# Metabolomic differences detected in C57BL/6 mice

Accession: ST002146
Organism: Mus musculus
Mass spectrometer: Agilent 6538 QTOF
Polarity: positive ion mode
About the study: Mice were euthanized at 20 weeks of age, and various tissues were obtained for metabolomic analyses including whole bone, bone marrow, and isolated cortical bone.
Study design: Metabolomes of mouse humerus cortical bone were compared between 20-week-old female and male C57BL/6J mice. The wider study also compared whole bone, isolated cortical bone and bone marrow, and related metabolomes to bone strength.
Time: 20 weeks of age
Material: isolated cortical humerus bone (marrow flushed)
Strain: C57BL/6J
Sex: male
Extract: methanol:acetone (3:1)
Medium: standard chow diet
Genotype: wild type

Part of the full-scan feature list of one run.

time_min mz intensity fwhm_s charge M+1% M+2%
1.32 444.272 2.4e4 16 1 25 -
1.32 262.196 2.0e4 25 1 17 -
1.32 400.250 1.9e4 15 - - -
1.32 298.220 1.4e4 10 - - -
1.34 337.123 2.1e4 18 1 18 -
1.34 474.252 1.7e4 22 1 34 -
1.34 810.551 1.6e4 25 1 44 18
1.34 121.037 1.3e4 15 - - -
1.34 311.198 1.1e4 18 - - -
1.34 220.013 9.4e3 27 - - -
1.36 824.562 4.5e5 11 1 44 13
1.36 137.041 1.0e4 18 - - -
1.39 123.088 1.5e5 41 - - -
1.39 796.533 1.2e5 40 1 45 -
1.39 706.497 1.1e5 11 1 43 -
1.39 321.123 7.0e4 18 1 19 5
1.39 817.457 1.8e4 38 1 47 23
1.41 692.488 1.6e6 12 1 39 10
1.41 664.453 4.8e5 10 1 37 9
1.41 685.386 5.6e4 10 1 39 13
1.41 683.421 3.2e4 11 1 40 -
1.41 275.107 2.3e4 16 1 14 -
1.41 488.298 2.1e4 16 - - -
1.41 533.101 1.8e4 19 1 20 -
1.41 370.235 1.1e4 19 - - -
1.43 669.410 4.9e5 10 1 37 9
1.43 204.118 6.3e4 14 1 12 -
1.43 333.182 3.7e4 11 1 17 -
1.43 319.132 3.5e4 22 1 14 -
1.43 192.020 2.8e4 22 1 8 -
1.43 418.076 1.9e4 19 - - -
1.43 303.135 9.4e3 19 - - -
1.45 257.097 2.2e4 40 - - -
1.45 386.230 1.1e4 20 1 26 -
1.48 750.525 7.9e4 18 1 43 -
1.48 628.336 4.6e4 19 1 38 9
1.48 287.053 2.2e4 12 - - -
1.48 555.085 2.0e4 15 1 24 9
1.48 325.030 1.2e4 18 - - -
1.50 289.036 8.5e4 25 - - -
1.50 722.495 4.1e4 11 - - -
1.50 160.127 3.9e4 26 1 13 -
1.50 440.060 2.3e4 16 1 15 -
1.50 882.602 1.9e4 22 1 51 -
1.50 421.196 9.5e3 14 1 23 -
1.52 713.437 6.7e5 11 1 40 10
1.52 708.476 3.8e5 14 1 41 10
1.52 737.510 3.6e5 19 - - -
1.52 727.449 5.3e4 11 1 43 -
1.52 729.410 5.2e4 14 1 37 19
1.52 736.623 4.5e4 15 - - -
1.52 195.117 1.4e4 22 - - -
1.55 214.136 2.4e5 29 1 11 1
1.55 868.586 9.9e4 23 1 51 15
1.55 174.010 5.2e4 23 1 7 -
1.57 363.155 2.2e4 35 1 16 -
1.57 290.037 9.7e3 25 - - -
1.57 861.487 9.5e3 19 1 56 24
1.59 840.558 5.2e4 25 1 46 15
1.64 767.523 1.4e4 16 - - -
1.64 465.222 1.0e4 19 - - -
1.66 771.478 6.4e4 12 1 42 -
1.66 773.431 3.5e4 16 1 43 16
1.66 173.076 2.6e4 25 - - -
1.68 757.458 6.9e5 12 1 43 11
1.70 217.103 5.8e5 26 1 10 -
1.73 279.078 9.6e3 45 - - -
1.77 219.106 9.5e3 26 - - -
1.79 810.551 1.6e4 20 - - -
1.82 884.586 1.7e4 26 1 46 20
1.82 509.252 1.0e4 20 - - -
1.84 102.088 9.7e4 97 1 8 -
1.84 825.571 6.6e4 14 - - -
1.84 815.500 5.6e4 16 1 45 -
1.84 912.613 2.1e4 31 - - -
1.84 226.100 1.5e4 53 1 12 -
1.84 798.536 1.5e4 40 1 24 -
1.86 801.487 5.0e5 14 1 45 12
1.86 160.132 3.3e4 14 - - -
1.91 753.492 1.0e4 8 1 39 -
1.93 284.203 5.5e4 14 1 15 -
1.93 203.011 3.4e4 35 - - -
1.93 243.079 1.3e4 31 1 18 -
1.93 913.618 1.2e4 30 1 33 -
1.93 371.011 1.1e4 20 1 20 -
1.93 329.043 1.1e4 44 - - -
1.93 399.006 9.8e3 8 1 16 -
1.95 197.001 2.6e5 23 1 7 1
1.95 138.097 5.9e4 11 - - -
1.95 239.142 5.5e4 15 - - -
1.95 175.016 2.1e4 14 - - -
1.95 407.182 2.0e4 23 1 19 -
1.95 327.052 1.3e4 10 1 14 -
2.00 392.999 1.4e4 15 1 18 -
2.00 116.102 1.2e4 18 - - -
2.02 859.529 5.0e4 12 1 43 17
2.04 845.516 3.8e5 11 1 45 13
2.07 434.250 5.1e4 8 2 46 -
2.07 110.031 3.4e4 18 1 7 -
2.07 414.981 1.9e4 14 - - -
2.07 354.958 1.4e4 22 - - -
2.09 261.128 1.7e6 19 1 10 2
2.09 153.039 8.0e4 18 - - -
2.09 136.013 1.5e4 15 - - -
2.09 797.515 1.0e4 8 1 47 -
2.11 218.982 8.5e4 30 1 7 -
2.16 328.230 2.9e4 16 1 19 -
2.16 286.971 1.7e4 26 - - -
2.16 265.065 9.4e3 22 1 16 -
2.18 903.555 3.3e4 14 1 53 -
2.18 451.212 1.3e4 22 - - -
2.20 463.274 1.7e4 14 2 58 -
2.20 270.975 1.4e4 31 - - -
2.20 451.205 1.4e4 18 - - -
2.20 437.190 1.2e4 16 - - -
2.23 889.538 2.0e5 12 1 48 14
2.23 456.264 9.4e4 14 2 48 -
2.23 135.001 4.1e4 56 - - -
2.23 203.046 3.6e4 15 - - -
2.25 905.510 1.9e4 10 1 40 20
2.25 358.222 1.6e4 27 1 27 -
2.25 230.245 1.3e4 30 1 15 -
2.27 305.154 1.0e6 16 1 14 2
2.27 372.238 1.9e4 16 1 29 -
2.27 324.241 1.4e4 31 - - -
2.27 116.106 1.2e4 19 - - -
2.27 214.248 1.0e4 35 - - -
2.29 184.089 2.2e4 29 - - -
2.29 233.061 1.2e4 22 - - -
2.29 283.172 1.2e4 16 - - -
2.29 265.059 1.1e4 10 - - -
2.32 137.106 2.4e4 40 - - -
2.32 321.123 2.1e4 10 1 15 -
2.32 233.056 1.2e4 22 - - -
2.34 977.592 1.9e4 26 1 55 18
2.34 130.155 1.4e4 41 - - -
2.36 372.252 2.7e4 14 1 25 -
2.39 349.176 6.4e5 15 - - -
2.39 350.184 9.6e4 15 - - -
2.39 485.282 2.2e4 27 2 57 -
2.39 327.197 1.4e4 15 - - -
2.39 947.577 1.2e4 33 1 52 -
2.41 933.562 5.8e4 29 1 51 15
2.41 226.948 3.6e4 31 1 5 -
2.41 106.112 1.5e4 16 - - -
2.41 158.959 1.5e4 34 - - -
2.41 200.970 1.0e4 42 - - -
2.43 478.275 9.2e4 27 2 52 -
2.43 120.101 5.6e4 15 1 8 -
2.43 949.537 4.2e4 10 1 48 26
2.43 486.264 3.2e4 8 2 50 -
2.43 116.102 1.2e4 15 - - -
2.43 475.799 1.1e4 14 - - -
2.45 365.153 1.6e5 14 1 15 10
2.45 351.180 1.7e4 15 - - -
2.48 344.222 9.6e3 15 - - -
2.50 243.936 2.2e4 26 - - -
2.50 212.140 1.1e4 95 1 26 -
2.52 104.104 5.2e6 91 1 5 -
2.52 123.088 5.8e5 60 - - -
2.52 138.101 6.3e4 19 - - -
2.52 107.965 3.8e4 25 - - -
2.54 123.939 1.0e4 19 - - -
2.57 507.300 1.6e4 30 2 71 -
2.59 162.109 4.5e4 35 1 11 -
2.59 234.976 3.0e4 14 1 8 -
2.59 212.997 2.0e4 12 1 8 -
2.59 250.196 1.6e4 15 1 14 -
2.59 206.170 1.5e4 16 1 12 -
2.59 416.278 1.1e4 14 1 23 -
2.61 500.290 7.2e4 11 2 56 -
2.61 508.280 5.1e4 11 - - -
2.61 522.300 2.9e4 25 2 56 -
2.61 993.567 1.6e4 22 1 54 28
2.61 497.812 1.4e4 11 2 90 -
2.61 515.282 1.1e4 14 2 64 -
2.63 393.206 5.2e5 14 1 18 3
2.63 508.272 5.2e4 8 2 42 -
2.63 516.261 1.1e4 10 2 48 -
2.66 316.980 9.5e3 8 - - -
2.68 202.987 3.7e4 27 1 10 -
2.70 409.178 4.6e5 12 1 17 10
2.70 388.249 3.1e4 14 1 23 -
2.70 371.219 1.7e4 12 - - -
2.73 212.951 2.6e4 25 1 7 -
2.73 234.934 1.3e4 19 - - -
2.75 116.102 1.6e4 63 - - -
2.79 181.007 1.4e5 25 1 7 -
2.79 313.048 7.0e4 23 1 14 -
2.79 174.998 1.2e4 19 - - -
2.79 537.293 1.2e4 15 2 59 -
2.79 166.128 1.0e4 95 - - -
2.82 137.041 1.1e6 19 - - -
2.82 291.062 1.6e5 19 1 13 2
2.82 159.025 1.3e5 20 - - -
2.82 119.032 5.0e4 20 - - -
2.82 307.041 4.8e4 18 1 14 9
2.82 427.105 1.6e4 15 1 24 -
2.82 140.103 1.4e4 16 - - -
2.82 449.087 1.1e4 16 - - -
2.82 529.310 1.1e4 26 - - -
2.82 471.069 1.0e4 7 - - -
2.84 110.031 5.5e4 20 - - -
2.84 329.018 4.1e4 25 1 17 -
2.84 530.287 4.0e4 19 2 58 -
2.84 432.274 3.6e4 14 1 23 6
2.84 559.140 2.2e4 14 1 29 -
2.84 538.277 2.0e4 12 2 51 -
2.84 581.128 1.0e4 14 1 30 -
2.84 603.105 1.0e4 14 1 27 -
2.86 120.097 3.8e4 15 - - -
2.86 344.997 9.8e3 44 - - -
2.88 506.290 9.7e3 19 2 49 -
2.88 415.250 9.6e3 12 1 21 -
2.91 453.201 6.8e5 14 1 18 9
2.91 437.227 4.2e5 14 1 21 4
2.91 138.097 9.5e4 74 - - -
2.93 125.087 6.1e4 99 1 5 -
2.93 218.962 2.7e4 34 - - -
2.93 460.307 9.7e3 14 - - -
3.00 559.312 1.0e4 25 2 54 -
3.02 508.280 1.1e4 14 - - -
3.04 560.292 1.8e4 20 2 70 -
3.04 544.313 1.5e4 20 2 57 -
3.04 152.115 1.3e4 91 - - -
3.04 139.104 9.9e3 19 - - -
3.07 205.063 1.3e5 25 1 7 2
3.07 552.302 2.7e4 20 2 70 -
3.07 476.299 2.2e4 12 1 23 8
3.07 160.127 1.8e4 31 - - -
3.07 266.068 1.7e4 41 1 14 -
3.09 481.253 3.3e5 14 1 22 5
3.09 227.048 4.8e4 31 1 8 -
3.09 244.072 2.3e4 20 - - -
3.09 363.155 1.6e4 18 1 14 -
3.09 221.035 1.4e4 25 - - -
3.11 528.302 1.0e4 19 2 46 -
3.13 497.230 5.7e5 12 1 22 10
3.13 243.019 1.3e4 14 - - -
3.13 234.976 1.2e4 19 - - -
3.13 504.328 1.1e4 15 - - -
3.16 118.120 1.9e4 147 - - -
3.27 407.182 1.1e4 20 1 18 -
3.29 116.106 1.3e4 12 - - -
3.32 520.323 1.2e4 14 1 33 -
3.34 103.952 1.4e5 46 - - -
3.36 525.277 1.9e5 12 1 26 6
3.36 423.154 1.0e4 19 - - -
3.38 541.259 4.4e5 12 - - -
3.38 542.254 1.1e5 11 1 48 -
3.38 105.951 6.7e4 45 - - -
3.38 112.046 2.5e4 44 - - -
3.43 258.896 1.6e4 25 - - -
3.43 134.093 1.6e4 41 - - -
3.43 560.794 1.0e4 14 - - -
3.45 282.043 1.1e4 40 - - -
3.48 152.055 2.0e4 14 - - -
3.50 582.302 1.3e4 16 - - -
3.50 604.318 1.0e4 18 2 76 -
3.54 451.212 9.7e3 11 - - -
3.57 242.922 2.6e4 25 - - -
3.57 122.923 2.6e4 25 - - -
3.57 467.182 1.5e4 11 - - -
3.57 564.349 1.1e4 7 - - -
3.57 572.325 1.0e4 18 2 86 -
3.59 585.277 2.9e5 10 1 27 13
3.59 637.295 1.2e4 10 1 25 -
3.61 569.309 2.1e5 10 1 25 6
3.61 136.110 6.9e4 80 - - -
3.61 108.077 4.1e4 45 1 10 -
3.61 150.123 2.6e4 95 - - -
3.61 574.315 2.2e4 16 2 68 -
3.61 148.110 1.5e4 104 1 15 -
3.61 566.325 1.5e4 15 2 67 -
3.61 451.205 1.2e4 15 1 21 -
3.61 121.086 1.1e4 79 - - -
3.63 122.095 3.7e5 78 - - -
3.63 214.136 4.3e4 8 1 12 -
3.63 232.891 1.2e4 10 - - -
3.66 120.101 5.4e4 15 - - -
3.66 204.118 1.2e4 15 - - -
3.68 160.132 2.0e4 7 1 14 -
3.72 112.895 1.2e5 20 - - -
3.72 114.891 6.1e4 20 - - -
3.75 104.104 7.4e6 53 1 5 -
3.82 596.325 1.2e4 15 2 63 -
3.84 200.064 2.5e4 12 1 9 8
3.86 112.046 7.6e4 38 1 8 -
3.86 162.109 7.3e4 15 - - -
3.86 613.328 7.1e4 12 1 28 7
3.86 248.866 1.1e4 18 - - -
3.88 629.305 1.5e5 11 1 30 13
3.88 282.043 4.9e4 16 1 10 -
3.88 206.170 4.1e4 12 1 13 -
3.88 266.068 3.7e4 18 1 12 -
3.88 122.923 1.4e4 18 - - -
3.93 250.196 4.0e4 11 1 16 -
3.97 207.982 2.8e4 8 - - -
4.00 192.010 6.8e4 8 1 5 -
4.00 176.035 3.6e4 7 - - -
4.00 618.343 1.3e4 14 2 62 -
4.00 626.324 9.5e3 12 1 46 -
4.02 339.003 1.0e4 5 - - -
4.07 132.075 2.9e5 14 1 6 -
4.07 154.056 3.1e4 11 1 6 -
4.07 114.062 1.2e4 16 - - -
4.09 169.983 1.5e5 23 - - -
4.09 126.019 9.2e4 10 - - -
4.09 626.942 2.2e4 10 1 17 27
4.09 463.970 2.1e4 11 1 17 19
4.09 435.984 1.9e4 8 - - -
4.09 523.040 1.8e4 7 1 15 30
4.09 441.988 1.4e4 8 - - -
4.09 773.934 1.3e4 8 1 20 42
4.09 795.051 9.8e3 7 - - -
4.11 148.000 1.5e5 10 1 4 5
4.11 332.953 6.3e4 25 - - -
4.11 657.354 4.5e4 11 1 32 8
4.11 479.950 4.4e4 11 1 12 -
4.11 316.980 3.7e4 16 - - -
4.11 495.920 3.5e4 12 1 12 32
4.11 163.975 3.4e4 8 - - -
4.11 642.918 2.3e4 11 1 20 35
4.11 398.027 1.9e4 8 - - -
4.11 420.012 1.9e4 5 1 13 -
4.11 457.967 1.6e4 8 - - -
4.11 294.997 1.4e4 8 - - -
4.11 789.911 1.4e4 8 1 24 47
4.11 658.888 1.4e4 11 - - -
4.11 273.011 1.1e4 8 - - -
4.11 481.940 1.0e4 12 - - -
4.11 936.902 1.0e4 8 1 31 56
4.11 805.885 9.7e3 10 1 25 56
4.11 610.971 9.4e3 11 1 16 -
4.13 673.330 1.3e5 10 1 31 13
4.13 185.958 1.2e5 27 1 4 11
4.13 334.949 1.3e4 12 - - -
4.25 112.895 1.3e4 20 - - -
4.31 316.974 1.8e4 14 - - -
4.34 348.923 5.0e4 27 1 7 27
4.36 103.952 9.5e4 49 - - -
4.36 717.353 8.4e4 10 1 33 14
4.36 364.901 2.5e4 25 - - -
4.36 511.893 1.4e4 12 1 11 31
4.36 400.939 1.0e4 20 - - -
4.38 167.152 2.7e4 35 - - -
4.38 701.385 1.9e4 10 1 34 -
4.38 416.910 1.1e4 20 - - -
4.41 102.127 2.6e5 27 1 8 -
4.41 201.928 1.2e5 30 1 4 20
4.41 105.951 4.3e4 50 1 5 -
4.41 670.356 1.1e4 11 2 62 -
4.45 122.923 1.8e4 8 - - -
4.45 337.902 1.0e4 18 - - -
4.50 206.170 4.8e4 8 1 12 -
4.50 200.064 2.6e4 16 - - -
4.52 162.109 1.4e5 16 1 8 -
4.52 250.196 7.7e4 7 1 13 -
4.52 207.982 4.5e4 7 1 6 14
4.52 354.977 1.6e4 11 - - -
4.52 339.003 1.6e4 20 - - -
4.54 192.010 8.1e4 15 1 7 9
4.54 294.221 4.1e4 5 1 17 -
4.54 361.031 1.9e4 10 - - -
4.54 222.164 1.9e4 7 - - -
4.54 492.056 1.1e4 14 1 17 -
4.56 192.121 5.2e4 15 - - -
4.56 345.061 3.2e4 12 1 9 10
4.56 323.033 1.2e4 22 - - -
4.56 498.107 1.1e4 11 - - -
4.59 176.035 6.4e4 20 - - -
4.59 266.193 3.6e4 8 - - -
4.59 288.174 3.2e4 8 1 10 -
4.59 329.087 2.3e4 16 1 11 -
4.59 304.147 1.6e4 8 1 23 -
4.59 338.247 1.1e4 8 1 16 -
4.61 176.159 7.9e4 7 1 11 -
4.61 332.198 5.7e4 14 1 18 3
4.61 188.065 3.8e4 19 - - -
4.61 310.218 3.7e4 11 1 13 -
4.61 139.121 1.2e4 68 1 13 -
4.63 761.388 4.5e4 11 1 39 19
4.63 392.199 3.5e4 11 1 17 11
4.63 745.408 1.5e4 8 1 38 -
4.63 138.101 1.3e4 14 - - -
4.66 267.107 1.4e4 10 - - -
4.68 184.089 1.6e4 15 - - -
4.70 170.028 9.5e4 20 1 5 -
4.70 301.049 1.3e4 20 - - -
4.72 114.062 4.0e4 22 - - -
4.72 285.124 3.9e4 11 - - -
4.72 263.143 1.5e4 18 - - -
4.72 115.048 1.1e4 20 - - -
4.75 132.075 1.0e6 20 1 5 -
4.75 154.056 1.7e5 18 1 5 -
4.75 307.108 2.4e4 16 1 14 -
4.75 776.548 1.3e4 10 1 47 -
4.75 774.534 1.0e4 11 1 43 -
4.75 146.056 9.7e3 19 - - -
4.77 748.516 3.0e4 8 1 43 -
